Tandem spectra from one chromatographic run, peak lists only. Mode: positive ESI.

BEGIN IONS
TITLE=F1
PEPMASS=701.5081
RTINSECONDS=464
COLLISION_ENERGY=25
119.0859 100
120.0893 54
184.0736 26
121.0925 13
296.2808 4
504.0058 4
135.0806 4
270.2014 4
267.7920 4
335.1266 4
END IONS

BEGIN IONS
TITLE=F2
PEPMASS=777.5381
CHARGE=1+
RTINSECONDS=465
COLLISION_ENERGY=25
207.9984 100
570.5483 16
120.9665 16
777.5364 6
592.5308 5
110.0218 4
340.2929 3
339.2912 3
97.0762 3
184.0739 3
END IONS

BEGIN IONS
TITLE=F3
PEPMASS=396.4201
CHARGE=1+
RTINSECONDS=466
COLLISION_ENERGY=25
396.4204 100
387.3933 4
229.9925 3
150.1111 2
190.8316 2
164.8900 2
END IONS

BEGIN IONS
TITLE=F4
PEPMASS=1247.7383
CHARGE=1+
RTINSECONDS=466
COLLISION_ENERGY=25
1214.7408 100
1247.7375 35
1010.5740 9
230.0105 5
134.9709 5
823.8613 5
1172.7020 4
953.5416 4
148.9315 4
134.9621 4
END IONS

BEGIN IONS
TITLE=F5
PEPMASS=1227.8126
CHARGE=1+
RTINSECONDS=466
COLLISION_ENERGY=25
259.1694 100
260.1726 35
203.1066 6
219.1740 2
259.2101 2
492.4159 2
631.6715 2
1211.6660 1
407.8291 1
463.2187 1
END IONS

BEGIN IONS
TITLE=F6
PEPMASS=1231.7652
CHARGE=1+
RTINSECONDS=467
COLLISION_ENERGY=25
1198.7676 100
1231.7629 44
937.5541 11
994.5985 11
993.5922 9
954.5377 8
703.4176 8
1183.7250 7
1175.6874 6
1213.7146 6
END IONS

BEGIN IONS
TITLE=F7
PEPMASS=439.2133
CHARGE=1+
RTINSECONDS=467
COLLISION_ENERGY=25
102.1283 100
88.1128 36
97.4805 7
236.0607 7
89.1472 6
83.5936 5
END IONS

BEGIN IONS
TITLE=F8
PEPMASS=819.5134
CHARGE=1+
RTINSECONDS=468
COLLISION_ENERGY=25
819.5123 100
463.2194 14
481.2317 11
184.0743 7
91.0574 6
124.9381 3
176.9935 3
767.0020 2
410.8584 2
447.7037 2
END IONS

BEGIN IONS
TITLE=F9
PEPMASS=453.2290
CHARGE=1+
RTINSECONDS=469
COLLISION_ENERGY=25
102.1283 100
97.4837 17
110.5376 4
136.1418 4
92.3280 4
END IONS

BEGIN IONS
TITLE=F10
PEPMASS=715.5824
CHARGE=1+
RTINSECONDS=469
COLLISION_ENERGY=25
715.5828 100
184.0732 4
574.4934 1
569.8079 1
100.0290 1
416.4362 1
528.7794 1
389.3005 1
END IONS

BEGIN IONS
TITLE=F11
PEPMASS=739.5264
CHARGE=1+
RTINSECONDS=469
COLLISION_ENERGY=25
184.0731 100
596.8140 56
554.4984 46
115.9852 38
END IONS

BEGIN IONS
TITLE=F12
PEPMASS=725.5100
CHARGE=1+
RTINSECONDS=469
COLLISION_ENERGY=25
184.0733 100
119.0860 86
542.4897 36
666.4810 26
286.7193 19
686.9747 17
311.7555 17
121.8367 17
172.0964 16
END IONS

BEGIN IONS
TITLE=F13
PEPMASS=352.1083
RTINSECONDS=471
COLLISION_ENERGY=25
102.1282 100
97.4832 11
93.7879 8
287.2046 7
END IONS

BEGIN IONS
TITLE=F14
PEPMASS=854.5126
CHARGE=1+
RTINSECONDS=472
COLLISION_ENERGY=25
786.5248 100
198.9744 41
671.4999 7
146.9817 3
86.0969 3
795.4886 2
216.9844 2
184.0728 2
522.3156 2
768.4973 1
END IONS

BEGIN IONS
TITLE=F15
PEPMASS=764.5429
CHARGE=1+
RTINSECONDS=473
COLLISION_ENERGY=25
195.0031 100
570.5479 12
764.5428 11
592.5292 6
176.9925 2
184.0737 1
95.0861 1
END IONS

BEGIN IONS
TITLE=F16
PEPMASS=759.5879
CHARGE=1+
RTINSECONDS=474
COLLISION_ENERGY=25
570.5478 100
184.0735 8
95.0862 5
272.2967 5
225.2209 5
346.3313 3
81.0706 3
109.1016 3
185.0774 3
85.1020 2
END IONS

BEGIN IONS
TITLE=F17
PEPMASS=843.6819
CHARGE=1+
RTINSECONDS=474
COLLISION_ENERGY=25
102.1283 100
786.5234 7
570.5505 3
198.9753 3
785.5140 3
576.8636 2
688.1699 2
472.0128 1
274.6948 1
232.8135 1
END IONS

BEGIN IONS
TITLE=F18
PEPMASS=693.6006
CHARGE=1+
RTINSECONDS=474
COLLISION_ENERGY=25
271.3125 100
184.0738 74
185.0769 14
513.5347 14
289.3238 10
331.3884 7
205.1354 6
129.0453 6
END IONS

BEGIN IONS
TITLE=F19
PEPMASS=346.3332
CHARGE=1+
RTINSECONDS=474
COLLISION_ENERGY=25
346.3333 100
121.1017 9
315.2943 9
310.2819 8
289.1804 8
229.7450 7
END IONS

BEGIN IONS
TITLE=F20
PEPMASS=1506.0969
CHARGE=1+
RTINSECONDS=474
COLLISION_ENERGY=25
195.0032 100
764.5433 28
570.5502 13
592.5367 6
97.4808 5
176.9929 2
344.9394 2
1112.7626 2
1135.6901 1
856.6981 1
END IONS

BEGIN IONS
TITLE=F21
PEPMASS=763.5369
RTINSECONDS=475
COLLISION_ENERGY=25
195.0032 100
569.5403 11
763.5401 10
579.9262 6
591.5233 3
184.0732 3
579.8432 3
519.5577 3
659.9451 2
642.2589 2
END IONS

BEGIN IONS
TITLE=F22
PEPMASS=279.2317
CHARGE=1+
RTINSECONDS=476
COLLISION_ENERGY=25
279.2313 100
80.9485 57
95.0860 44
121.1016 38
81.0705 38
149.0238 35
141.1277 27
93.0704 26
107.0856 26
109.1015 25
END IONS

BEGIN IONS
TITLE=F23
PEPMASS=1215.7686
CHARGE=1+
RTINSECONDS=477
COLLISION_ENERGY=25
1215.7697 100
135.0863 6
937.5682 2
135.0746 1
994.6129 1
733.4313 1
303.9463 1
703.4135 1
399.2454 1
557.2422 1
END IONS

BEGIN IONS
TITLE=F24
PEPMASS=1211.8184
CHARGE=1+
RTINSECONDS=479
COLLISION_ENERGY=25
259.1696 100
260.1727 32
203.1071 3
221.1167 2
415.1741 2
219.1742 2
471.2350 2
115.9265 2
972.3053 2
482.7435 1
END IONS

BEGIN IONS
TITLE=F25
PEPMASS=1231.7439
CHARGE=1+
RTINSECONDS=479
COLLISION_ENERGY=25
1231.7424 100
136.8602 5
405.8902 3
1002.1284 3
214.1318 3
307.8289 3
178.8949 2
79.8865 2
END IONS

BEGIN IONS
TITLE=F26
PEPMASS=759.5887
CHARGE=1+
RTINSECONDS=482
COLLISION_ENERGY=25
570.5468 100
184.0734 34
185.0757 10
340.2912 9
441.4386 7
439.5086 6
93.0046 6
121.1235 6
159.1085 6
END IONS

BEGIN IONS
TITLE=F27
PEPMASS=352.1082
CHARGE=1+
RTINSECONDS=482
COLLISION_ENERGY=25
102.1284 100
342.8665 7
108.1412 7
113.0282 6
181.1879 6
295.1693 5
END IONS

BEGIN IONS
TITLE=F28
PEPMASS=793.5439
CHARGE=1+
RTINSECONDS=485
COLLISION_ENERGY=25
666.4836 100
542.4911 90
725.5577 73
86.0971 25
146.9821 18
184.0732 9
520.5092 3
793.5361 3
725.4270 2
610.4898 2
END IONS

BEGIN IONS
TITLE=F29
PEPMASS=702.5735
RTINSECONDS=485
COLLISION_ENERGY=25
184.0736 100
86.0971 3
561.4856 3
133.0861 2
264.2686 2
124.9991 1
130.0857 1
END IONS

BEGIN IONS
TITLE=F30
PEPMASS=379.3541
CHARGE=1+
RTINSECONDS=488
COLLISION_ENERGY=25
379.3547 100
323.2924 2
97.4803 2
END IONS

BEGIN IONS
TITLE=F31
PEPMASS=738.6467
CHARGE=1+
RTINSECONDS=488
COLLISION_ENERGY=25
184.0736 100
86.0972 4
125.0002 2
104.1075 1
END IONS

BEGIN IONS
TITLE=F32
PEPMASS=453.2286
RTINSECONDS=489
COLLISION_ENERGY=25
102.1283 100
97.4799 9
102.2854 3
75.4607 3
134.2502 3
END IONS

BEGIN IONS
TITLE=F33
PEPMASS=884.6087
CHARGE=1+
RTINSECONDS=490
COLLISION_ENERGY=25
884.6075 100
184.0735 11
221.1578 1
283.0206 1
86.0972 1
221.1345 1
365.1049 1
207.9993 1
722.5546 1
END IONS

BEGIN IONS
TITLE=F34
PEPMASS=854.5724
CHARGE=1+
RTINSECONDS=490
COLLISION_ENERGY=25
671.5016 100
146.9819 52
795.4932 34
86.0971 31
854.5669 25
577.5204 19
184.0737 14
649.5191 9
467.2526 3
95.0861 3
END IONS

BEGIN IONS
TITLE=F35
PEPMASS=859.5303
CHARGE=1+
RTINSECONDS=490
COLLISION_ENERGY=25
283.0192 100
184.0735 56
207.9982 34
577.5187 16
859.5297 16
674.5192 11
120.9666 7
185.0771 5
599.5000 5
95.0860 4
END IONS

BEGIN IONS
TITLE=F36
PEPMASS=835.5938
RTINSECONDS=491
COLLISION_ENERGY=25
184.0736 100
185.0772 30
186.0780 20
86.0972 5
651.5349 5
835.5910 3
125.0002 3
187.0823 2
87.1002 2
END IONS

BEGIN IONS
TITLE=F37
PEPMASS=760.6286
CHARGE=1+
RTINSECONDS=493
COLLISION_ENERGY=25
577.5634 100
701.5558 79
760.6291 30
86.0971 23
146.9819 16
77.9501 5
184.0736 4
537.5695 3
555.5800 1
END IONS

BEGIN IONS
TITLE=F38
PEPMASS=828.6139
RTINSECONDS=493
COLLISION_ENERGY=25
701.5560 100
577.5635 88
760.6289 78
645.4856 62
146.9820 41
86.0971 37
769.4788 23
184.0732 19
623.5046 9
77.9508 5
END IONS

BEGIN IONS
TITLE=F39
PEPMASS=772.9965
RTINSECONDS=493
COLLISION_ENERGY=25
184.0735 100
185.0776 21
186.0779 11
86.0969 7
602.7741 3
385.2727 3
329.8821 3
END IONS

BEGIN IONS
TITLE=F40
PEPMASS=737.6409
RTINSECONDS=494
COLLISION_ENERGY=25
184.0735 100
86.0971 4
125.0001 2
END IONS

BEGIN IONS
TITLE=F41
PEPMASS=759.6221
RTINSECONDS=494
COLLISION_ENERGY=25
576.5574 100
700.5497 81
759.6246 31
86.0971 25
146.9820 17
184.0737 11
577.5634 8
701.5569 5
536.5630 4
570.5505 4
END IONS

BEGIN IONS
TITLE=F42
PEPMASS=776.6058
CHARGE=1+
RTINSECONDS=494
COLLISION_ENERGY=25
184.0735 100
717.5302 59
162.9559 48
86.0971 31
776.6023 27
593.5400 9
146.9822 3
104.1075 2
537.5665 2
319.7814 2
END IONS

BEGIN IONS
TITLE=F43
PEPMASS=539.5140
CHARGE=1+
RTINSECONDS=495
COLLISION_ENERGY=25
539.5146 100
97.4853 2
97.4788 2
169.0848 1
END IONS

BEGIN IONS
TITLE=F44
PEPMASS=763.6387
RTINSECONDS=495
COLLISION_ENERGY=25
704.5660 100
580.5740 83
763.6396 46
579.5698 40
86.0972 32
578.5598 26
184.0735 26
146.9820 22
703.5613 21
148.9863 8
END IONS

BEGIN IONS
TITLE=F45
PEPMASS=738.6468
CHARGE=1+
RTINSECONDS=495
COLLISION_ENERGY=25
184.0736 100
86.0971 4
125.0002 2
END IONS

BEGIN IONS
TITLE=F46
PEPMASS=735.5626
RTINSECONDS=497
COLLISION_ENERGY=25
184.0736 100
185.0771 36
186.0780 27
86.0972 5
735.5609 4
187.0819 3
125.0001 2
87.1003 1
END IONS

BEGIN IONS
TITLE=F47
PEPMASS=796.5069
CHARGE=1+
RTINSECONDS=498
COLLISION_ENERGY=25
728.5203 100
146.9820 80
184.0736 60
545.4550 56
669.4484 46
86.0971 29
523.4738 20
80.9467 5
720.4074 4
418.7190 3
END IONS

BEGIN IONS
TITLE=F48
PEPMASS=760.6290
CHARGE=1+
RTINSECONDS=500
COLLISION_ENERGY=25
577.5637 100
701.5561 72
760.6299 29
86.0972 23
146.9820 15
184.0737 13
77.9501 5
537.5706 3
555.5802 2
185.0774 2
END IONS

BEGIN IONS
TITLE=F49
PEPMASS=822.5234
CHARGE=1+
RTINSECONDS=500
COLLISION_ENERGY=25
754.5367 100
146.9820 78
571.4705 60
695.4634 57
86.0972 27
549.4884 23
184.0741 4
479.2946 3
470.9819 1
695.3383 1
END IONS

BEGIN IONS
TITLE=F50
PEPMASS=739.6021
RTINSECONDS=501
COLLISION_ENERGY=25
184.0735 100
185.0770 12
86.0971 4
125.0000 2
END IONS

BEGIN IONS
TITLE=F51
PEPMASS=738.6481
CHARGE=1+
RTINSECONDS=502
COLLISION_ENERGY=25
184.0735 100
86.0971 4
125.0001 2
END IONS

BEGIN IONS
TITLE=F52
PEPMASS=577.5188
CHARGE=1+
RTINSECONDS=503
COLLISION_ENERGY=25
577.5168 100
95.0862 40
81.0707 28
109.1017 23
83.0863 21
85.1018 17
97.1017 16
135.1169 11
265.2535 10
239.2368 10
END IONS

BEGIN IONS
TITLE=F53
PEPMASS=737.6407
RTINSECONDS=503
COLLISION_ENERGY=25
184.0735 100
86.0970 5
186.0779 2
124.9999 1
185.0758 1
85.8768 1
END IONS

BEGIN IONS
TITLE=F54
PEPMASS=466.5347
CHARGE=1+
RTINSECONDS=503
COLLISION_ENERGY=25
466.5351 100
97.4811 2
148.8498 1
409.9708 1
END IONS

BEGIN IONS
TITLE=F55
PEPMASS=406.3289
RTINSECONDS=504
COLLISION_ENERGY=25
360.3230 100
406.3280 95
97.4846 20
221.4001 17
109.5196 16
113.2839 14
97.4785 13
99.0446 13
113.4198 12
END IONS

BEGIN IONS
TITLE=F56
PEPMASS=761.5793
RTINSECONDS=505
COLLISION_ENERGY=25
184.0735 100
578.5694 51
702.5603 46
185.0772 33
186.0780 26
86.0972 20
146.9820 17
577.5659 8
701.5610 4
187.0813 4
END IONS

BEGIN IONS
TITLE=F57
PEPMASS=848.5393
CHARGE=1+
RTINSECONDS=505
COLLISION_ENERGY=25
780.5522 100
146.9819 73
597.4862 67
721.4787 52
86.0971 26
575.5047 19
184.0740 7
566.2150 5
597.3939 4
789.4584 4
END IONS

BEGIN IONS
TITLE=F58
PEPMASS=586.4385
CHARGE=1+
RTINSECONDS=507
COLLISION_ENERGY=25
474.3136 100
530.3765 51
586.4391 20
418.2507 18
362.1884 3
END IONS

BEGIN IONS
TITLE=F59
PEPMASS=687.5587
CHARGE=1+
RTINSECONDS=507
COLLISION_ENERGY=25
102.1283 100
530.3763 2
474.3133 1
586.4409 1
END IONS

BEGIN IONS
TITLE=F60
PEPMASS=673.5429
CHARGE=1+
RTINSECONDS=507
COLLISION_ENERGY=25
88.1127 100
530.3710 1
591.4649 1
586.4391 1
289.2323 1
156.0301 1
474.3148 1
230.8329 1
END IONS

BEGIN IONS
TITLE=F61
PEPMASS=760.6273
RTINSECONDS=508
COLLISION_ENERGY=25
184.0736 100
185.0771 25
186.0780 10
577.5637 9
701.5556 8
86.0971 7
125.0001 3
146.9819 2
END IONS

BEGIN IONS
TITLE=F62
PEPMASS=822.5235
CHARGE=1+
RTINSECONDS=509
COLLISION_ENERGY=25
754.5360 100
146.9820 70
571.4702 56
695.4628 48
86.0972 23
549.4868 18
184.0734 15
185.0772 3
754.6750 3
469.1222 3
END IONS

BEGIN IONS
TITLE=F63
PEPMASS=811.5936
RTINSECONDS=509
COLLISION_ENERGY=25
184.0736 100
185.0772 31
186.0781 21
207.9983 14
86.0973 8
811.5820 5
120.9663 3
187.0811 3
604.5327 2
146.9823 2
END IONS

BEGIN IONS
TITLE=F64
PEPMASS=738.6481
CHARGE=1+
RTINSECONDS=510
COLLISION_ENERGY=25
184.0735 100
86.0971 5
125.0001 2
END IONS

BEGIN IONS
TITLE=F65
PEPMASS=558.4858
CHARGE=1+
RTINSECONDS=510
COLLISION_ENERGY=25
558.4862 100
145.0247 1
END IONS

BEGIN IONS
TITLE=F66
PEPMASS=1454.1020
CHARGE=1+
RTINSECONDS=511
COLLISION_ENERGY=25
754.5359 100
146.9820 68
571.4703 64
695.4621 51
86.0972 25
549.4885 19
184.0739 9
439.2217 2
695.3381 2
732.5507 2
END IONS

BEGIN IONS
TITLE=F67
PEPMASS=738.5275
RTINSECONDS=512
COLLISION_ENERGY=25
184.0736 100
738.5284 15
86.0971 4
125.0002 2
END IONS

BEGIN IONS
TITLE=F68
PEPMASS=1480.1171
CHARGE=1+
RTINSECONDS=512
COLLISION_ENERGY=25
780.5518 100
597.4858 64
146.9819 61
721.4783 47
86.0971 24
575.5050 19
184.0735 10
575.4216 1
597.5726 1
668.4960 1
END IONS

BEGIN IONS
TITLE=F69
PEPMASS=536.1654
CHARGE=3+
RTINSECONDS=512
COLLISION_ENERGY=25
299.0620 100
415.0370 24
167.0556 20
503.1078 16
359.0281 11
262.2537 10
281.0524 8
239.0953 8
149.0451 8
344.9777 6
END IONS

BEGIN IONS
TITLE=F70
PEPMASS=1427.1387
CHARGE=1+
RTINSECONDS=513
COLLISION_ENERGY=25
668.4993 100
727.5724 87
544.5074 57
146.9820 23
86.0971 23
184.0734 4
104.1076 2
522.5209 2
654.9418 1
668.5968 1
END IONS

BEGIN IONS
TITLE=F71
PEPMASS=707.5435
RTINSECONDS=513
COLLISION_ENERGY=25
184.0736 100
185.0771 24
186.0780 10
86.0971 4
125.0001 2
END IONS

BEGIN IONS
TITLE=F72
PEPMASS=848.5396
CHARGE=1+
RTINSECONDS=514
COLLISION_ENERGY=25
780.5511 100
597.4861 77
146.9819 75
721.4783 52
86.0971 28
575.5049 21
465.2358 2
184.0745 2
222.0137 2
721.3465 2
END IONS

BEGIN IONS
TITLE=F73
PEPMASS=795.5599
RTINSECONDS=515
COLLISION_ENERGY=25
668.5000 100
727.5729 70
544.5074 68
86.0972 23
146.9820 22
184.0737 18
727.4520 5
185.0773 4
522.5203 4
590.1176 3
END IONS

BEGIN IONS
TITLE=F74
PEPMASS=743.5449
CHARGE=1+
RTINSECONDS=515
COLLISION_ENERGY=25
184.0736 100
162.9559 64
684.4724 52
86.0972 32
743.5468 27
146.9818 26
560.4750 15
185.0770 12
538.4886 5
76.0521 3
END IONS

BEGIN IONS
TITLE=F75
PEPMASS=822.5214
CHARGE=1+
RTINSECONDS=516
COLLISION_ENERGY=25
754.5361 100
146.9819 95
571.4709 79
695.4634 65
184.0737 59
86.0970 44
549.4899 26
162.9555 20
763.4600 17
754.4123 7
END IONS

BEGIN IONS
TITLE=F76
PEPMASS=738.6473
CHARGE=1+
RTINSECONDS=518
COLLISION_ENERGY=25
184.0736 100
86.0972 4
124.9999 2
104.1076 1
164.0082 1
END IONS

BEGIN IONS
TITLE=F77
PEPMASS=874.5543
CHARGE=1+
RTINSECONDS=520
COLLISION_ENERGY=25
806.5677 100
623.5012 79
146.9819 77
747.4937 59
86.0971 30
283.0186 20
601.5190 19
806.4196 5
623.4031 4
83.0548 3
END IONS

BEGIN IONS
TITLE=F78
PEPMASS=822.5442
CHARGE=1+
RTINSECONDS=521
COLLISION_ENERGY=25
162.9559 100
184.0735 88
763.4678 61
86.0972 60
822.5364 53
754.5367 44
146.9820 39
571.4704 33
695.4606 23
549.4865 12
END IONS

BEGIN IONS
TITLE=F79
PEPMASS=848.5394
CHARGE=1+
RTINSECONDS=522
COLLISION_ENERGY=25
780.5519 100
597.4856 73
146.9819 71
721.4774 52
86.0972 25
575.5027 20
184.0737 13
635.7426 3
95.0865 3
780.6896 2
END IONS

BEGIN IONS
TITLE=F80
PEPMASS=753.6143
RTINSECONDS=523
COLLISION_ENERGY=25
184.0735 100
753.6148 9
86.0971 5
146.9819 2
125.0003 2
104.1075 2
END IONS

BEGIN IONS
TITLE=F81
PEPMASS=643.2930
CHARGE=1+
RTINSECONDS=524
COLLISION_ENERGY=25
643.2929 100
437.0480 3
76.0095 2
179.0309 2
END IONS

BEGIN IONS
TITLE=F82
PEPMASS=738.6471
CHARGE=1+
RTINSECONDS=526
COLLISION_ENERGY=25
184.0735 100
164.0084 14
597.4854 8
120.9664 6
575.5037 4
695.4617 4
679.4662 4
86.0974 4
125.0002 2
146.9821 2
END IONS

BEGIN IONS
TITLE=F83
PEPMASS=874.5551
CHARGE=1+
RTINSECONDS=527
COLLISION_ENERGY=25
806.5678 100
623.5009 91
146.9819 88
747.4923 63
86.0971 39
601.5198 22
623.4045 6
741.6343 4
683.8314 4
333.1449 4
END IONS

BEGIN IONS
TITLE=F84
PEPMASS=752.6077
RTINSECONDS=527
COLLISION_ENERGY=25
184.0735 100
86.0971 4
752.6080 3
125.0001 2
END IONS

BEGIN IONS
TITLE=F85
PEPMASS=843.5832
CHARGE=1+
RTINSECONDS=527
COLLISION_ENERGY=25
775.5955 100
146.9819 82
592.5295 70
716.5219 54
86.0971 30
570.5478 20
184.0736 8
474.2992 3
225.2223 2
716.3932 2
END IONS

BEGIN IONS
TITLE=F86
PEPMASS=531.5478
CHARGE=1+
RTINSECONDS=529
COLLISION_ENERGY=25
271.3126 100
289.3233 13
259.3127 10
513.5373 7
495.5251 2
242.2478 2
483.5243 1
END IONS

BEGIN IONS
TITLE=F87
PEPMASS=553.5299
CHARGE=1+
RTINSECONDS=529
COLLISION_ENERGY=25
553.5300 100
138.3854 1
END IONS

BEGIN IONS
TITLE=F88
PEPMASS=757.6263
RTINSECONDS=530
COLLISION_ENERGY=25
184.0736 100
186.0780 36
185.0771 34
187.0817 8
86.0971 6
757.6271 4
125.0000 2
87.1004 2
188.0824 1
END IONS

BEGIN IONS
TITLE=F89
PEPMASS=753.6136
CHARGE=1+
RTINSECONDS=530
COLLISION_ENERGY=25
184.0735 100
86.0971 4
753.6133 3
125.0001 2
END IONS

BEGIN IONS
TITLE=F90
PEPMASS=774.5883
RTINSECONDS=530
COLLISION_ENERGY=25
146.9819 100
591.5231 60
774.5889 40
715.5154 39
86.0971 33
569.5414 22
184.0735 5
592.5339 4
473.2905 3
716.5203 2
END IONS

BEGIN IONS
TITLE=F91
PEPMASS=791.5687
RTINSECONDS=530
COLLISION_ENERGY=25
162.9559 100
732.4957 64
86.0971 43
791.5697 40
184.0734 28
570.5482 6
608.5058 4
146.9818 3
87.9521 2
185.0769 2
END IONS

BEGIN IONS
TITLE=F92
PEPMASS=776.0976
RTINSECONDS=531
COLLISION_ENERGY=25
146.9819 100
593.5330 32
592.5300 29
86.0971 28
717.5255 22
716.5225 15
570.5477 11
571.5512 11
147.9856 3
87.1006 3
END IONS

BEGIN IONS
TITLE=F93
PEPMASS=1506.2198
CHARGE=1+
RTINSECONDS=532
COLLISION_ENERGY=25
184.0735 100
753.6132 14
86.0971 5
1506.2216 2
198.0892 2
125.0001 2
104.1075 1
END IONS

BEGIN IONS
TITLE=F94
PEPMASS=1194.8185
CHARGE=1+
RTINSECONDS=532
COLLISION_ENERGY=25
563.2278 100
731.4153 60
675.3529 57
619.2906 55
729.2910 41
219.1744 37
787.4777 19
785.3532 18
843.5403 16
899.6025 15
END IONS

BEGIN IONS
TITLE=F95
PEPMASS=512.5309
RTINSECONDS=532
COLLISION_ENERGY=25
270.3063 100
288.3170 15
258.3065 10
512.5315 7
494.5212 2
242.2479 2
482.5201 1
END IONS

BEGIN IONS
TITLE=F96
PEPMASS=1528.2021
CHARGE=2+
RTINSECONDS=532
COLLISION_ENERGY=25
775.5952 100
716.5220 41
592.5294 36
146.9819 28
86.0971 16
1528.2036 14
570.5474 8
776.5982 8
86.1773 6
198.0892 5
END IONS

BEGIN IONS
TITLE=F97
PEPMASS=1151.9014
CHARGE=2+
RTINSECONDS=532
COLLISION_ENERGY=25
775.5955 100
146.9819 73
776.5988 51
716.5222 49
592.5297 49
86.0971 28
593.5334 22
717.5262 21
570.5478 16
86.1774 6
END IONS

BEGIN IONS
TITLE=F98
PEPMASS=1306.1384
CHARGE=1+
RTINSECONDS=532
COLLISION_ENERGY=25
775.5952 100
146.9819 62
592.5296 54
716.5221 47
86.0971 22
570.5479 17
776.6022 4
774.5934 3
593.5327 2
717.5277 2
END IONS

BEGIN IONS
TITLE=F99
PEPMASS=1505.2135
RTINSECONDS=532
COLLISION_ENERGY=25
184.0735 100
753.6136 10
752.6072 7
86.0971 5
1505.2150 2
198.0894 2
125.0001 2
104.1075 1
END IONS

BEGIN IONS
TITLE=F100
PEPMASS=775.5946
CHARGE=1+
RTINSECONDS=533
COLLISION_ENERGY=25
146.9819 100
592.5296 62
775.5952 49
716.5220 44
86.0971 32
570.5475 26
474.2968 4
95.0862 2
225.2209 2
272.2967 2
END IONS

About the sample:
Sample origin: Homo sapiens
MS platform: Thermo Q Exactive Orbitrap
Run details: blank injection
Extract: methanol-chloroform lipid extraction
Medium: DMEM with 10% fetal bovine serum
Strain: RCC4
Method: positive ion mode
Genotype: control shRNA (shNC)
Material: renal cancer cells
Study: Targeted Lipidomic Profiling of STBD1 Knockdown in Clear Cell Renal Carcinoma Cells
